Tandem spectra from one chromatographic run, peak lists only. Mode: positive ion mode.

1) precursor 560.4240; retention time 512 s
{"ions": [[86.0590,102],[87.0413,54],[99.0795,31],[104.0718,33],[111.0819,31],[115.0720,73],[115.1105,324],[116.1155,31],[117.0900,616],[125.1333,33],[131.1059,37],[144.0995,61],[145.0998,29],[160.1184,50],[173.1535,341],[174.1414,39],[175.0937,42],[175.1325,193],[192.7927,45],[199.1302,38],[203.1630,33],[231.1582,37],[233.1745,184],[245.1710,44],[246.1627,37],[283.2724,33],[284.2721,30],[291.2109,52],[311.2122,45],[311.2942,251],[367.2695,31],[394.0775,49],[443.3742,36],[557.4384,999],[558.3961,54],[558.4448,418]]}

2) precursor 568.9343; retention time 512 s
{"ions": [[81.0309,289],[93.0716,60],[101.0920,58],[107.0842,107],[113.0624,62],[115.1106,138],[116.1138,56],[117.0933,317],[118.0930,64],[172.1151,80],[173.1550,999],[175.1349,155],[186.1183,71],[214.1551,120],[227.2074,71],[228.2076,60],[231.1590,56],[231.1952,189],[232.1619,78],[233.1746,100],[234.1769,62],[261.1341,58],[268.8486,73],[275.1043,73],[310.3073,78],[311.2955,158],[340.3438,66],[362.2652,71],[414.8002,87],[429.2796,98],[471.9986,71],[545.3517,60],[565.5706,64],[566.3959,82],[566.5670,131],[566.6246,62]]}

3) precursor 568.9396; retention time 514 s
{"ions": [[81.0302,487],[87.0412,268],[89.0573,195],[99.0379,201],[101.0956,372],[115.1102,914],[117.0913,238],[173.1562,999],[174.1454,366],[175.1376,536],[177.1139,183],[199.1338,183],[214.1035,341],[214.1524,463],[227.1985,932],[231.1971,262],[233.1758,524],[243.1674,189],[280.2616,268],[283.2684,256],[292.2241,201],[309.2854,256],[309.3259,274],[310.3124,530],[311.2992,366],[325.3041,323],[330.2379,298],[371.2441,366],[430.3828,213],[547.6245,189],[551.4812,195],[553.3940,250],[565.5650,530],[566.5565,213],[567.0728,238],[567.4306,268]]}

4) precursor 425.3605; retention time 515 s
{"ions": [[89.0584,88],[103.0684,42],[115.1086,44],[121.0964,56],[123.1164,32],[133.1001,37],[134.0869,37],[135.1142,49],[137.0995,37],[137.1348,65],[148.1209,42],[173.1171,51],[175.0538,32],[176.1197,35],[181.1021,42],[184.0734,62],[186.0920,37],[190.1295,44],[191.1784,56],[211.2087,56],[237.8240,49],[288.0200,53],[339.3289,30],[416.0017,63],[423.3133,53],[423.3984,55],[425.3595,999]]}

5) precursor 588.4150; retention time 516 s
{"ions": [[85.0977,93],[127.0796,46],[133.0820,74],[135.1213,64],[137.1310,81],[151.1518,94],[159.1444,58],[171.1036,78],[175.0949,64],[175.1329,70],[193.1955,45],[195.1183,45],[199.1616,51],[203.1601,52],[207.1736,45],[227.1998,999],[228.2048,236],[229.2088,46],[255.2339,296],[256.2380,46],[309.2701,44],[310.3041,83],[317.3289,61],[322.2361,65],[345.3738,65],[346.3589,64],[352.2548,58],[406.3748,55],[413.3490,58],[465.3683,77],[525.4182,72],[569.4728,51],[585.3776,61],[585.4370,339],[586.4034,96],[586.4347,61]]}

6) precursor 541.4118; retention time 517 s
{"ions": [[87.0425,77],[101.0945,64],[102.0874,72],[120.0897,37],[161.1336,55],[205.1072,64],[213.1585,57],[221.1394,79],[221.1844,53],[227.1968,88],[228.1955,68],[256.2638,35],[257.1315,40],[257.2414,52],[265.2486,57],[282.2967,48],[283.2803,72],[284.0321,59],[284.2858,39],[293.1740,75],[300.3105,39],[311.2962,35],[312.3115,57],[314.3015,55],[390.7095,48],[487.3658,44],[491.7196,59],[504.5346,55],[538.3232,37],[538.4128,39],[538.5473,114],[539.3729,40],[539.4036,81],[539.4445,59],[539.5420,46],[541.4080,999]]}

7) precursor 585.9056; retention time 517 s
{"ions": [[83.0852,73],[89.0620,67],[101.0632,29],[109.1013,30],[117.0894,32],[126.1353,33],[135.1197,31],[166.0917,33],[173.0861,28],[227.2013,999],[228.1998,77],[253.2204,34],[255.2324,99],[263.2561,27],[284.2656,49],[326.2565,28],[346.3303,28],[359.2845,30],[377.3697,33],[405.3734,96],[406.3643,30],[423.3884,34],[438.2806,28],[445.3858,30],[482.8240,28],[525.4225,49],[558.0161,37],[559.6673,43],[563.3912,27],[582.9186,108],[583.3980,40],[583.4540,61],[583.9344,63],[585.9111,153]]}

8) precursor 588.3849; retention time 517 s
{"ions": [[85.1008,31],[87.0460,30],[89.0579,70],[109.1094,30],[113.1262,27],[118.0956,38],[132.0748,32],[133.0858,135],[175.1328,85],[178.1134,30],[183.1775,64],[199.1466,28],[199.1697,96],[227.2014,999],[228.2042,300],[255.2293,56],[256.2356,57],[310.3044,40],[311.2979,126],[315.2496,46],[323.7287,30],[345.3533,61],[346.3551,28],[405.3617,38],[406.3751,41],[454.3153,27],[465.4099,37],[525.4113,48],[527.4070,28],[550.4011,28],[558.0146,28],[585.4263,68],[585.5502,28],[585.9119,116],[586.4120,209],[588.3873,823]]}

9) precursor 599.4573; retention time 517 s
{"ions": [[85.0659,19],[87.0418,19],[89.0610,17],[109.1016,30],[115.0774,19],[117.0866,37],[123.1144,17],[183.1432,22],[195.1898,18],[200.2430,21],[203.1237,23],[208.1557,19],[211.1446,21],[214.1541,25],[227.1444,20],[227.2002,475],[228.2015,71],[255.2437,24],[261.1692,24],[279.2421,20],[283.2558,21],[284.2680,22],[338.2859,19],[345.2286,32],[345.3503,27],[416.3518,21],[560.4724,17],[574.9711,19],[580.4786,17],[591.3705,17],[596.3772,19],[596.4210,51],[597.3927,21],[597.4429,36],[599.4506,999]]}

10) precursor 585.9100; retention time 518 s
{"ions": [[81.0375,43],[81.0684,93],[89.0608,98],[117.0915,154],[133.0836,55],[148.8084,47],[169.1936,32],[171.1351,52],[177.1136,41],[178.1177,36],[183.1743,45],[199.1688,102],[202.1454,32],[210.0709,31],[227.1994,999],[228.2048,83],[255.2287,59],[279.1912,33],[283.2619,38],[285.9438,33],[310.2766,32],[323.2192,34],[340.2318,38],[345.3486,79],[347.3325,44],[354.2379,34],[465.3938,47],[527.4194,34],[558.0098,50],[582.3999,52],[582.6008,32],[583.3793,61],[583.4509,37]]}

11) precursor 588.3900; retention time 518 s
{"ions": [[83.0852,39],[95.0831,59],[97.0994,44],[102.0779,35],[115.1116,41],[117.0893,47],[134.0911,49],[142.0865,29],[171.1427,35],[173.1503,44],[176.1339,29],[177.1167,28],[199.1674,91],[212.1252,27],[221.1439,27],[227.1991,919],[228.2033,87],[233.1797,38],[255.1222,36],[255.2328,54],[261.1922,28],[311.3044,53],[345.2213,38],[345.3471,38],[377.2062,41],[407.2885,27],[525.3633,27],[525.4215,28],[526.4125,39],[558.0261,39],[585.3914,48],[585.4391,43],[585.9036,93],[586.0377,32],[586.4125,143],[588.3871,999]]}

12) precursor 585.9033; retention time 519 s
{"ions": [[89.0609,79],[95.0909,40],[99.0787,55],[99.1186,48],[133.0857,86],[144.0986,102],[165.1638,45],[166.1310,40],[173.1509,56],[175.1316,40],[193.1256,44],[199.1697,92],[207.2069,41],[227.2018,999],[228.2019,80],[233.1771,79],[283.2642,104],[311.3067,41],[315.2132,40],[321.2438,46],[345.3508,95],[346.3516,69],[423.3911,41],[446.3481,54],[460.9783,48],[465.3841,65],[525.4332,51],[558.0173,63],[582.4027,55],[583.3762,64],[583.4216,95],[583.9254,41],[584.3852,43],[585.8990,160]]}

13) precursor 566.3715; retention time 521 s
{"ions": [[89.0584,31],[97.0646,31],[108.0843,34],[117.0891,63],[134.0886,32],[171.1353,43],[175.1321,38],[199.1695,34],[216.1733,32],[218.1598,35],[227.2003,293],[228.2062,51],[232.1494,38],[233.1830,44],[255.2333,63],[281.2938,67],[282.2402,28],[282.2781,92],[283.2605,130],[289.2111,31],[298.1722,42],[300.3159,66],[308.1798,30],[310.3101,92],[311.3041,32],[323.7926,37],[345.7322,41],[369.2293,29],[423.2592,33],[466.9754,35],[525.5311,29],[563.4108,36],[563.7578,36],[563.8895,73],[564.4006,136],[566.3701,999]]}

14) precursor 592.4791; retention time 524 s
{"ions": [[87.0431,35],[101.0977,63],[108.0867,22],[109.0955,22],[115.0742,24],[115.1103,200],[117.0904,419],[130.0872,22],[156.1040,25],[171.1369,392],[172.1432,54],[173.1514,219],[175.1340,181],[199.1694,951],[200.1733,72],[227.2017,999],[228.2028,153],[229.2068,30],[233.1745,143],[234.1765,21],[255.2320,419],[256.2344,182],[285.1417,23],[289.2326,29],[291.2187,49],[310.3138,33],[328.3441,32],[339.3225,56],[340.3304,55],[575.3611,24],[575.4460,29],[577.4642,57],[589.3870,41],[590.0478,22],[590.3896,45],[592.4828,625]]}

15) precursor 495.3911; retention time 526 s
{"ions": [[79.0541,31],[81.0699,30],[98.9831,999],[116.9919,27],[135.1248,42],[136.1160,23],[149.9789,25],[166.0627,29],[171.0401,33],[173.1145,23],[227.2025,18],[249.2627,32],[255.2323,16],[256.2302,21],[267.1731,203],[268.1740,65],[283.1603,17],[285.1789,15],[299.8354,27],[314.2744,27],[317.3203,17],[350.8232,27],[364.3400,21],[390.1028,26],[409.3694,17],[435.3680,187],[436.3709,17],[436.9218,17],[457.3414,27],[481.1498,34],[492.4916,24],[493.2332,15],[493.3474,44],[493.3873,36],[493.5392,23]]}

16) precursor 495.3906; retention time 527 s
{"ions": [[80.0442,41],[81.0720,40],[95.0846,21],[98.9837,999],[100.1215,23],[116.9890,24],[123.1178,18],[137.1204,15],[156.9863,33],[165.0913,20],[165.1611,25],[196.1217,20],[228.1332,25],[231.0809,19],[252.9195,23],[267.1716,237],[269.1767,17],[270.3127,23],[284.1768,20],[317.3290,25],[323.1942,15],[339.2620,29],[353.3279,17],[374.3722,16],[385.2696,19],[391.1653,23],[435.3582,188],[436.3712,46],[451.3770,23],[457.3372,19],[476.3505,21],[478.4162,19],[488.5687,26],[492.7238,16],[493.3889,31],[493.5449,30]]}

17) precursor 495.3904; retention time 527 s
{"ions": [[87.0446,22],[89.0528,21],[95.0830,23],[98.9841,999],[99.9930,40],[116.9940,121],[123.1164,20],[133.0770,16],[191.1750,26],[199.1695,21],[212.2020,30],[227.1957,16],[267.1732,253],[268.1718,38],[270.0054,35],[283.1379,17],[283.1776,27],[285.1754,19],[353.3456,20],[356.4109,16],[411.1967,18],[433.3681,22],[435.3589,268],[436.0178,19],[436.3609,147],[457.3213,17],[471.8441,22],[492.3064,24],[493.0046,37],[493.3224,23],[493.5041,21],[493.5357,22]]}

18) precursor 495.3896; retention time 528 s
{"ions": [[81.0704,38],[83.0845,27],[85.0971,23],[91.0587,31],[98.9835,999],[99.1202,30],[123.1077,32],[133.0853,40],[139.1447,29],[155.0132,20],[163.1404,20],[175.0965,32],[195.1236,26],[199.1607,27],[243.2980,22],[255.1890,20],[255.2466,37],[267.1269,26],[267.1725,205],[284.1747,27],[377.3723,18],[414.7680,25],[435.3594,225],[435.7882,17],[435.9184,22],[436.2814,19],[436.3658,87],[439.3483,20],[457.3634,53],[483.2575,41],[492.3024,20],[492.5416,26],[493.1709,20],[493.1995,24],[493.4326,28],[495.3937,32]]}

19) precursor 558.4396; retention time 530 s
{"ions": [[108.0871,187],[115.1094,80],[116.0763,94],[117.0740,108],[123.0932,104],[124.0866,999],[171.1366,108],[181.0895,111],[203.1246,69],[204.1518,101],[225.1670,73],[227.1938,94],[231.2143,87],[285.1811,73],[287.2825,83],[298.2854,80],[299.0620,55],[312.3081,212],[322.3178,90],[330.2352,69],[345.2715,73],[357.0898,101],[357.2875,97],[376.3575,66],[379.3635,62],[435.3530,94],[439.3703,90],[441.4452,87],[491.0490,104],[502.4022,69],[533.4820,101],[540.3827,69],[543.4237,69],[555.4185,416],[556.3672,118],[556.4121,215]]}

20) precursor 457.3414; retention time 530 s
{"ions": [[123.1146,114],[138.1267,79],[157.0162,93],[221.0970,93],[227.2018,146],[230.1177,47],[255.2224,61],[261.1532,58],[269.1371,58],[289.1512,134],[290.1397,67],[317.2512,53],[454.4890,55],[455.3103,91],[457.3369,999]]}

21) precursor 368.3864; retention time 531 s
{"ions": [[99.0815,589],[133.0848,461],[138.0601,999],[150.1286,666],[171.1130,692],[186.2234,589],[200.1814,410],[212.1420,948],[350.3294,410],[353.7725,871],[355.0728,871]]}

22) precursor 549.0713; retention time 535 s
{"ions": [[81.0299,63],[87.0415,60],[98.9843,78],[99.0768,78],[100.0835,50],[108.0886,78],[115.0740,50],[117.0609,65],[117.0899,999],[133.0836,50],[146.1185,106],[149.1304,60],[157.1193,55],[174.8237,43],[175.1334,393],[176.1367,65],[211.2065,53],[228.2087,58],[233.1753,352],[282.2631,45],[283.2759,68],[291.2162,136],[293.2201,43],[297.2022,106],[309.2767,50],[310.2380,53],[349.2639,58],[353.3412,58],[354.3553,40],[383.3686,75],[483.3604,43],[489.3154,48],[497.3269,83],[529.3771,70],[533.5131,88],[547.3698,50]]}

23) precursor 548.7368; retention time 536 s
{"ions": [[83.0898,55],[87.0143,41],[95.0839,43],[97.0640,47],[99.0816,161],[100.9704,60],[114.0914,65],[116.1115,39],[117.0900,999],[118.0936,142],[121.0641,36],[131.0838,39],[133.1131,44],[146.1028,65],[153.1031,74],[158.1252,36],[167.1737,54],[175.1313,567],[177.1126,58],[204.1518,52],[233.1809,208],[247.1622,39],[262.2064,76],[282.2781,49],[283.2809,38],[292.2170,36],[296.2634,77],[297.1985,41],[309.2747,38],[370.2349,43],[427.4338,39],[431.4068,38],[471.9926,68],[530.4695,44],[534.3854,41],[546.3595,90]]}

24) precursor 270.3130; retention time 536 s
{"ions": [[85.1025,146],[135.1164,40],[227.2030,76],[270.3170,999]]}

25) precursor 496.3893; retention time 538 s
{"ions": [[87.0442,38],[89.0615,27],[98.9837,713],[99.0440,20],[116.9943,107],[158.1246,14],[159.1166,23],[173.8795,27],[183.2131,28],[227.1964,13],[242.2732,18],[255.2323,22],[262.1190,27],[262.1742,32],[267.0800,24],[267.1689,159],[268.2988,18],[270.3056,17],[278.2893,15],[283.1684,15],[298.8167,17],[299.0466,13],[376.3589,18],[435.2736,25],[435.3598,127],[436.3622,77],[437.3680,17],[447.2193,24],[453.3274,14],[457.3316,66],[479.4564,17],[493.4803,14],[494.4725,26],[494.5658,999]]}

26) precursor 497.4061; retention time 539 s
{"ions": [[89.0575,27],[97.1017,27],[98.9832,999],[99.9849,31],[116.9944,97],[133.0849,23],[155.0122,23],[170.0697,36],[171.0114,19],[199.1322,21],[203.1306,36],[236.2449,36],[242.2829,26],[266.2834,23],[267.1705,87],[268.1775,18],[270.3101,21],[281.2494,25],[284.2071,37],[285.1868,29],[353.2328,18],[365.0573,24],[435.3627,74],[436.3646,38],[457.3494,82],[461.3961,18],[478.4444,23],[491.8684,20],[492.3636,16],[493.2681,30],[494.5665,731],[495.2939,17],[495.3648,25],[495.4038,53],[495.5618,357],[495.6903,29]]}

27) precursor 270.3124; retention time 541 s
{"ions": [[85.0945,46],[98.9827,26],[148.0877,39],[270.3140,999]]}

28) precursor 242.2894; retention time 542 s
{"ions": [[85.1011,999]]}

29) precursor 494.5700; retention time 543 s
{"ions": [[85.1010,21],[87.0426,21],[98.9571,20],[98.9835,999],[116.9964,29],[140.0090,24],[155.0110,24],[157.1165,16],[163.1388,21],[169.1935,46],[177.1656,40],[212.2355,19],[213.1594,21],[227.1983,12],[229.0411,18],[242.2780,36],[255.2392,20],[267.1335,13],[267.1705,192],[268.1546,19],[270.3159,41],[285.1870,37],[311.2874,15],[315.2903,13],[377.3357,22],[379.2169,21],[403.3384,19],[435.3591,195],[436.3205,26],[436.3587,59],[437.3702,18],[458.2896,18],[491.9499,13],[492.4442,15],[492.5132,12],[494.5646,790]]}

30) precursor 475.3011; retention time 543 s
{"ions": [[80.9717,11],[89.0582,10],[98.9836,999],[116.9954,66],[152.0599,13],[161.0911,16],[175.1270,12],[187.0572,15],[251.0445,33],[252.0479,24],[267.1729,167],[287.1369,12],[294.1520,13],[307.1057,17],[333.2959,15],[363.1769,23],[364.1783,10],[414.0940,13],[419.2338,23],[431.3704,13],[435.3577,219],[436.0064,13],[436.3603,63],[455.3532,13],[472.3333,16],[473.3069,47],[473.3693,10],[473.4070,11],[475.2994,22]]}

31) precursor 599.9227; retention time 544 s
{"ions": [[79.0515,116],[87.0265,112],[87.0420,554],[101.0612,112],[117.0891,205],[207.2115,108],[213.0102,116],[221.1392,124],[227.2032,999],[228.2005,205],[237.1635,108],[245.0186,108],[255.2321,481],[257.2481,177],[264.8452,132],[283.2585,116],[287.1867,116],[294.6906,144],[308.2997,116],[311.2886,104],[324.2260,120],[376.2248,116],[420.3172,104],[425.2872,156],[431.7693,116],[449.3694,229],[459.2576,108],[509.4142,112],[512.4124,148],[572.4348,104],[596.3601,104],[596.6122,120],[597.4063,173],[599.9244,742]]}

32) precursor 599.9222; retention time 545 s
{"ions": [[87.0408,254],[101.0973,80],[109.0926,73],[117.0879,206],[164.1103,102],[175.1315,201],[183.1717,121],[199.1258,121],[211.2059,73],[214.0049,73],[227.1991,711],[228.2028,82],[238.8985,73],[247.1601,92],[253.1520,80],[255.0956,85],[255.2316,999],[256.2275,116],[273.1897,82],[279.1830,75],[284.2817,97],[301.7024,106],[311.2930,106],[328.2330,77],[367.3661,92],[377.2214,77],[596.4089,90],[597.3395,92],[597.4441,302]]}

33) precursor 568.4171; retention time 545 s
{"ions": [[108.0850,18],[117.0889,117],[132.1030,16],[146.1181,33],[161.1893,19],[175.1334,85],[177.1196,30],[204.1138,16],[227.2016,60],[228.2048,23],[233.1740,47],[242.0254,21],[268.1602,19],[281.2944,148],[282.2784,826],[283.2516,27],[283.2830,250],[284.2888,41],[291.2131,30],[299.3044,223],[300.3135,76],[309.3259,174],[310.3093,997],[311.3148,312],[312.3173,54],[327.2972,23],[327.3350,156],[328.3376,72],[338.3082,16],[547.5519,20],[564.8005,16],[565.4833,30],[565.5676,999],[565.7355,18],[566.3871,21],[566.5718,434]]}

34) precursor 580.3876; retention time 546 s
{"ions": [[81.0310,92],[89.0578,68],[93.0713,57],[99.0792,75],[111.1171,54],[115.0739,135],[133.0849,76],[146.1204,55],[173.0649,69],[177.1114,54],[183.1033,73],[186.1233,75],[194.1843,71],[227.1976,239],[250.2268,54],[255.2319,210],[256.2351,69],[280.2740,78],[282.2682,80],[295.2250,120],[310.3100,151],[311.2946,73],[311.3162,76],[327.3414,57],[341.3159,57],[345.7305,78],[371.2196,54],[379.2321,54],[465.3583,54],[563.5579,71],[564.5600,87],[577.5113,64],[577.9462,55],[577.9771,54],[578.4122,57],[580.3914,999]]}

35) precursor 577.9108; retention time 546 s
{"ions": [[81.0317,707],[87.0423,329],[89.0575,211],[115.1099,292],[117.0916,999],[133.0831,199],[175.0778,254],[175.1299,850],[186.1236,496],[199.1661,199],[200.1238,230],[215.1433,366],[227.2013,838],[228.2184,205],[233.1728,782],[243.1406,205],[255.2303,726],[257.9274,254],[273.1950,254],[283.1771,254],[291.2173,298],[296.2583,242],[299.3163,211],[307.1102,186],[364.3056,199],[391.6624,192],[413.2660,186],[425.2181,199],[487.3315,192],[544.4623,230],[571.9115,329],[575.3749,677],[575.3948,639],[576.3836,341],[577.9156,447]]}

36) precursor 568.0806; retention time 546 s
{"ions": [[81.0309,19],[81.0731,26],[99.0780,30],[117.0900,130],[146.1114,20],[175.1296,65],[176.1325,24],[204.1537,55],[227.1987,69],[233.1405,18],[233.1753,58],[255.2304,52],[281.2928,194],[282.2781,870],[283.2872,223],[284.2916,26],[291.2129,20],[299.3051,232],[300.3106,30],[309.2608,19],[309.2971,27],[309.3245,124],[310.3118,999],[311.3144,253],[312.3247,27],[327.3362,256],[328.3441,41],[329.3455,36],[336.2753,17],[446.4488,18],[459.8471,22],[465.3407,19],[565.3400,19],[565.5097,56],[565.5663,749],[566.5700,524]]}

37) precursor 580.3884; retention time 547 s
{"ions": [[83.0875,106],[99.0872,119],[115.0793,153],[116.0795,109],[117.0922,178],[133.0856,206],[144.1388,87],[155.1447,87],[175.1385,106],[181.1254,97],[186.1276,106],[199.1667,165],[227.1988,309],[229.2054,87],[255.2273,615],[265.1715,84],[282.2431,87],[283.2572,87],[296.2322,100],[299.3057,122],[300.2546,91],[310.3185,137],[314.2874,106],[324.2943,137],[324.6683,94],[339.2032,122],[362.3804,103],[410.2581,134],[577.4316,165],[578.4143,194],[578.4776,175],[578.5864,84],[580.3816,999]]}

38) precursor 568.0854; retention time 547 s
{"ions": [[87.0313,17],[95.9623,17],[99.0851,16],[117.0891,191],[118.0961,22],[145.8432,18],[146.1157,48],[175.1332,79],[204.1529,18],[227.2014,76],[228.2061,28],[233.1714,50],[255.2312,49],[257.2400,25],[281.2953,154],[282.2808,889],[283.2836,237],[291.2190,17],[299.3035,202],[300.3138,37],[309.3232,122],[310.2706,38],[310.3109,999],[310.8286,17],[311.3134,227],[312.3166,74],[327.3347,127],[328.3410,77],[329.3410,21],[426.3286,19],[565.3174,19],[565.4687,35],[565.5677,653],[566.3409,29],[566.4760,20],[566.5722,252]]}

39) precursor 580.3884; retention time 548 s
{"ions": [[87.0443,62],[117.0863,79],[133.0829,64],[137.1385,76],[146.1122,81],[148.0797,62],[176.1355,69],[177.1052,74],[215.1373,76],[227.1955,225],[228.2029,79],[244.1391,62],[244.1604,81],[255.2316,131],[256.2393,116],[296.2587,94],[310.3147,106],[313.2811,81],[324.2822,67],[324.3138,210],[371.2382,145],[400.2596,69],[409.7711,106],[411.3564,72],[432.3690,99],[447.1835,81],[477.3846,91],[519.4084,76],[560.4700,64],[565.5930,59],[577.4016,128],[577.9140,79],[578.4099,94],[578.4810,86],[580.3892,999]]}

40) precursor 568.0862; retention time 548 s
{"ions": [[89.0602,53],[98.9828,38],[99.1180,21],[117.0903,305],[123.1129,25],[132.1038,19],[175.1337,105],[195.1855,20],[204.1587,20],[227.1989,44],[233.1746,92],[234.1740,22],[250.2501,22],[275.1129,21],[281.2310,35],[281.2973,216],[282.1100,28],[282.2429,24],[282.2794,999],[283.2810,306],[284.2806,56],[299.2985,59],[300.3057,77],[309.2190,22],[309.3262,114],[310.3106,991],[311.3148,179],[327.3361,232],[328.3498,30],[546.5811,22],[565.3338,29],[565.3795,25],[565.5677,823],[566.3442,30],[566.4662,24],[566.5759,326]]}

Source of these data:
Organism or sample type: Homo sapiens
MS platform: maXis
Study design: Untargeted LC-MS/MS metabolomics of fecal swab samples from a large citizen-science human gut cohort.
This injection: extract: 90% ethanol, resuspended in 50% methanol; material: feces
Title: AmericanGut3K dataset
